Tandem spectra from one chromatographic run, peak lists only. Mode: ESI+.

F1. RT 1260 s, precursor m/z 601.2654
Tall (> 50 %): 542.2700 | Medium (10–50 %): 455.2080; 527.2455; 542.1884; 543.2739; 572.2474 | Short (≤ 10 %): 455.1566; 456.2112; 466.2357; 468.2282; 469.2224; 470.2371; 485.1926; 498.2764; 499.2122; 513.2263; 525.2503; 527.1668; 528.2489; 541.2601; 542.1486; 542.3556; 543.1918; 551.2476; 572.1583; 573.1605; 573.2509; 583.2779

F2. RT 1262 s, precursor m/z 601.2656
Tall (> 50 %): 542.2522 | Medium (10–50 %): 455.2064; 527.2303; 572.2449 | Short (≤ 10 %): 221.8267; 469.2336; 583.2701; 588.4644

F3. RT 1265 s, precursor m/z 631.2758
Tall (> 50 %): 557.2400 | Medium (10–50 %): 555.2026; 587.2175 | Short (≤ 10 %): 496.1999; 499.2237; 500.2277; 513.2625; 523.1868; 525.2061; 526.2121; 527.2086; 528.2134; 531.2162; 543.2185; 544.2198; 556.2299; 557.1340; 557.1709; 558.2453; 571.2155

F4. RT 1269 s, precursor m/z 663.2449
Tall (> 50 %): 527.2078; 555.2034 | Medium (10–50 %): 467.1879; 495.1856; 499.2144; 500.2221; 523.1874; 525.2069; 526.1993; 528.2153; 530.1929; 531.2040; 540.1947; 543.2176; 544.2108; 545.2191; 546.2251; 554.1992; 557.2048; 559.2357; 571.1982; 572.2185; 587.2310; 590.2161; 631.2411 | Short (≤ 10 %): 487.2231; 496.1960; 558.2143

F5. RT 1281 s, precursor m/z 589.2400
Tall (> 50 %): 484.2231; 485.2312; 512.2163; 513.2271; 529.2214; 545.2702 | Medium (10–50 %): 348.2505; 456.2287; 457.2361; 458.2426; 482.2069; 483.2146; 486.2393; 488.2159; 489.2267; 498.2018; 500.2180; 501.2246; 502.2332; 511.2134; 514.2372; 528.2266; 530.2421; 544.2597; 546.2611 | Short (≤ 10 %): 497.1914; 503.2408; 512.1553

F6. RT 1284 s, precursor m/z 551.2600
Tall (> 50 %): 478.2265; 505.2506; 523.2613; 551.2567 | Medium (10–50 %): 477.2338; 479.2722; 504.2496 | Short (≤ 10 %): 421.2435; 422.2468; 423.2466; 449.1913; 450.2385; 462.2094; 463.2020; 476.2173; 478.1381; 489.2629; 490.2274; 491.2361; 495.2707; 503.2471; 505.1888; 507.2664; 519.2513; 522.2640; 523.1964; 533.2591; 536.2472

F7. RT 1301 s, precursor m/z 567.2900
Tall (> 50 %): 539.3101; 549.2957 | Medium (10–50 %): 408.2358; 409.2321; 450.2062; 461.2434; 462.2355; 463.2461; 464.2264; 465.2296; 478.2388; 478.2853; 479.2863; 480.2429; 491.2830; 492.2572; 507.2816; 511.2985; 517.2662; 537.2465; 538.2659; 548.2908; 549.2108; 552.2831 | Short (≤ 10 %): 240.1606; 423.2581; 451.2521; 489.2672

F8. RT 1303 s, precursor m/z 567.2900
Tall (> 50 %): 567.2876 | Medium (10–50 %): 517.2499; 549.2764 | Short (≤ 10 %): 65.9376; 67.0438; 121.0202; 160.0095; 186.8340; 193.0067; 216.0583; 217.1047; 252.9762; 263.1988; 367.1163; 432.9813; 437.9166; 456.0480; 461.2379; 463.2497; 479.2805; 480.2460; 484.0317; 491.2866; 507.2754; 538.2593; 539.2906; 552.2827; 559.1950

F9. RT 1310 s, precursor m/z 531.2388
Tall (> 50 %): 458.2475; 459.2530 | Medium (10–50 %): 444.2309; 503.2471 | Short (≤ 10 %): 429.2183; 430.2161; 443.2240; 445.2465; 457.2521; 458.1652; 459.2013; 460.2695; 472.2408; 474.2183; 485.2354; 486.2539; 487.2487; 488.2397; 504.2672; 513.2456; 516.2169; 517.2373

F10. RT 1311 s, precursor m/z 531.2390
Tall (> 50 %): 458.2475; 459.2525 | Medium (10–50 %): 443.2240; 444.2306; 460.2585; 503.2474 | Short (≤ 10 %): 429.2093; 430.2147; 445.2358; 457.2468; 458.1685; 458.1958; 459.1997; 485.2321; 486.2410; 487.2504; 504.2504; 513.2291; 516.2318; 517.2228

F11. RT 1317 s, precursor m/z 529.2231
Tall (> 50 %): 456.2310; 457.2361 | Medium (10–50 %): 442.2147; 458.2413; 501.2432 | Short (≤ 10 %): 441.2079; 443.2180; 455.2227; 456.1516; 456.1789; 457.1567; 457.1836; 468.2029; 470.2094; 482.2219; 483.2173; 484.2375; 485.2330; 486.2186; 486.2616; 487.2242; 502.2465; 511.2137; 512.2332; 514.2166

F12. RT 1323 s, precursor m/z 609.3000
Tall (> 50 %): 549.2770 | Medium (10–50 %): 495.1550; 533.2595; 535.2326; 565.2827 | Short (≤ 10 %): 62.8993; 71.9762; 89.1206; 137.9356; 255.0840; 261.1423; 355.1586; 417.4817; 461.2375; 462.2411; 478.2495; 493.1100; 493.3208; 494.1652; 507.1325; 507.2480; 522.1525; 538.8271; 547.2861; 548.2877; 549.2061

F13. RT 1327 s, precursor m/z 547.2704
Tall (> 50 %): 487.2517; 503.2552; 504.2671; 515.2589; 516.2672; 519.2775; 532.2645 | Medium (10–50 %): 459.2579; 460.2722; 461.2093; 473.2115; 475.2280; 476.2322; 476.2809; 488.2658; 491.2583; 505.2568; 517.2750; 520.2973; 531.2527; 533.2684 | Short (≤ 10 %): 452.2318; 486.2521; 489.2752; 492.2595; 502.2359; 516.1909; 518.2678

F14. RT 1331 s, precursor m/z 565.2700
Tall (> 50 %): 505.2510; 537.2767 | Medium (10–50 %): 478.2376; 504.2483; 506.2580; 565.2734 | Short (≤ 10 %): 421.2427; 422.2389; 423.2445; 476.2256; 477.2326; 479.2818; 480.2468; 481.2527; 489.2593; 490.2292; 491.2484; 493.2278; 494.2223; 503.2455; 505.1582; 505.1894; 509.3035; 533.2460; 535.2862; 536.2755; 537.1762; 537.2102

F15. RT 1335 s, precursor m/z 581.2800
Tall (> 50 %): 505.2596; 537.2856 | Medium (10–50 %): 506.2630; 509.2908; 538.2888; 553.2978 | Short (≤ 10 %): 422.2447; 423.2536; 454.2360; 455.2397; 476.2324; 477.2674; 478.2711; 479.2837; 490.2352; 494.2436; 495.2475; 504.2477; 505.1673; 505.1992; 506.1707; 506.2024; 507.2530; 510.2941; 536.2896; 537.1833; 537.2191; 554.3011

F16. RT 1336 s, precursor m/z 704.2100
Tall (> 50 %): 184.0734 | Medium (10–50 %): 86.0962; 124.9998; 185.0772 | Short (≤ 10 %): 60.0661; 64.8939; 64.9558; 68.9444; 82.1050; 90.0861; 98.8840; 131.8688; 134.9590; 138.1713; 172.8031; 185.0342; 212.7663; 236.1502; 304.2430; 445.6897; 474.3848; 523.0342; 547.3802; 586.4994; 671.8494; 675.8002; 700.5060

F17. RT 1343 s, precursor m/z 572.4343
Tall (> 50 %): 264.2686; 346.2419 | Medium (10–50 %): 82.0656; 150.0232 | Short (≤ 10 %): 55.9504; 58.9192; 71.9487; 78.0286; 81.0095; 104.9325; 138.0224; 169.1841; 182.0975; 250.2553; 260.0914; 287.3353; 294.3038; 330.3060; 354.6992; 442.2176; 569.7396

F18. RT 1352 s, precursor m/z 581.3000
Tall (> 50 %): 566.2968 | Medium (10–50 %): 282.2791; 423.2481; 424.2521; 479.2359 | Short (≤ 10 %): 54.9655; 137.9880; 303.8100; 325.3231; 326.3056; 343.3326; 383.4737; 407.2303; 409.2383; 422.2488; 451.2843; 452.2923; 460.2375; 465.2260; 477.2319; 478.2372; 491.2177; 495.2807; 506.2692; 510.3022; 522.2632; 538.2963; 549.2855

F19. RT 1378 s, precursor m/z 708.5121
Tall (> 50 %): 495.2657 | Medium (10–50 %): 227.2005; 236.1490; 439.2031; 551.3288 | Short (≤ 10 %): 85.1002; 107.0316; 144.1015; 199.1690; 327.0798; 328.0828; 363.1750; 383.1406; 439.1523; 446.3543; 454.3613; 456.3703; 470.3563; 472.3629; 474.3900; 495.1753; 495.2057; 496.2822; 498.3877; 607.4131

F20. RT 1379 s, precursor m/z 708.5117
Tall (> 50 %): 495.2661 | Medium (10–50 %): 236.1493; 439.2033; 551.3451 | Short (≤ 10 %): 144.1022; 147.1172; 227.2009; 253.0139; 328.0835; 383.1415; 439.1512; 446.3452; 454.3616; 455.2387; 472.3628; 474.3894; 495.1755; 495.2058; 496.4052; 498.3915; 551.2603; 607.4116

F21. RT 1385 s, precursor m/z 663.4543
Tall (> 50 %): 439.2036; 495.2662 | Medium (10–50 %): 383.1412 | Short (≤ 10 %): 307.1121; 327.0775; 363.1722; 551.3293

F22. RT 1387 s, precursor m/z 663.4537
Tall (> 50 %): 439.2034; 495.2662 | Medium (10–50 %): 383.1409 | Short (≤ 10 %): 78.0254; 132.0218; 142.8121; 147.1195; 327.0786; 338.1442; 359.2705; 551.3292

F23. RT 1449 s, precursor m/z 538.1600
Tall (> 50 %): 167.0555; 299.0618; 301.0593 | Medium (10–50 %): 91.0571; 149.0449; 169.0517; 239.0952; 300.0623; 346.9738; 361.0264 | Short (≤ 10 %): 93.0547; 114.0731; 151.0408; 168.0556; 223.0636; 225.0421; 227.0402; 240.0954; 241.0920; 281.0514; 283.0285; 283.0534; 285.0290; 344.9736; 345.9779; 359.0275; 360.0288; 417.0340

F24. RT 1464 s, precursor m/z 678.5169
Tall (> 50 %): 184.0733 | Medium (10–50 %): 86.0962; 124.9999 | Short (≤ 10 %): 61.0870; 98.9843; 104.1072; 112.1354; 123.9199; 140.1084; 144.8968; 159.9001; 190.9232; 256.2532; 318.7674; 633.9417; 639.6691

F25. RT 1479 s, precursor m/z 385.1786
Tall (> 50 %): 385.1840 | Short (≤ 10 %): 86.8810; 127.1212; 157.8038; 218.0785; 291.1937; 371.9274

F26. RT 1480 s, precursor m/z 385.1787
Tall (> 50 %): 385.1837 | Short (≤ 10 %): 60.9376; 75.9838; 132.0008; 185.0092; 195.1798; 212.2576; 215.8405; 236.1461; 274.1098; 375.1748

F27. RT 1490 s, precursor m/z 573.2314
Tall (> 50 %): 573.2319 | Medium (10–50 %): 270.9861 | Short (≤ 10 %): 168.9542; 198.9645; 210.9654; 228.9755; 271.9890; 273.1803; 288.9965; 345.0227; 346.0273

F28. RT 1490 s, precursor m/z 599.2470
Tall (> 50 %): 599.2475 | Medium (10–50 %): 270.9861; 345.0226 | Short (≤ 10 %): 148.0053; 159.0041; 198.9642; 210.9649; 228.9758; 252.9771; 271.9898; 272.0784; 288.9969; 299.1949; 346.0256

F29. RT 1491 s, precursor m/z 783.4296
Tall (> 50 %): 555.2213 | Medium (10–50 %): 270.9860; 273.1805; 329.0279 | Short (≤ 10 %): 70.8951; 142.9478; 146.9814; 152.0216; 167.9800; 184.0740; 185.9901; 195.0027; 198.9765; 230.9934; 268.8723; 288.9959; 307.2260; 323.0420; 345.0232; 374.0324; 406.6843; 453.2820; 477.9537; 555.1142; 555.1513; 556.2410; 586.6627; 715.5041

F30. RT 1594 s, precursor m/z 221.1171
Tall (> 50 %): 165.0542; 179.1066; 221.1150 | Medium (10–50 %): 119.0857; 121.0650; 137.0601; 147.0811; 149.0235; 161.0958; 163.0392; 175.0756; 175.1117; 193.1224; 203.1068 | Short (≤ 10 %): 105.0697; 107.0494; 107.0854; 111.0446; 128.0660; 133.1019; 147.1176; 151.0754; 157.1015; 161.0230; 161.0597; 193.1582; 203.0718; 206.1104

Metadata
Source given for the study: environmental samples
Acquired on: Q Exactive
Preparation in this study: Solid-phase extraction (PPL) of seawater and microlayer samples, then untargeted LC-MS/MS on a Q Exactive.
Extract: solid-phase extraction (PPL)
Material: total organic matter
Setting: seaspray mesocosm
Data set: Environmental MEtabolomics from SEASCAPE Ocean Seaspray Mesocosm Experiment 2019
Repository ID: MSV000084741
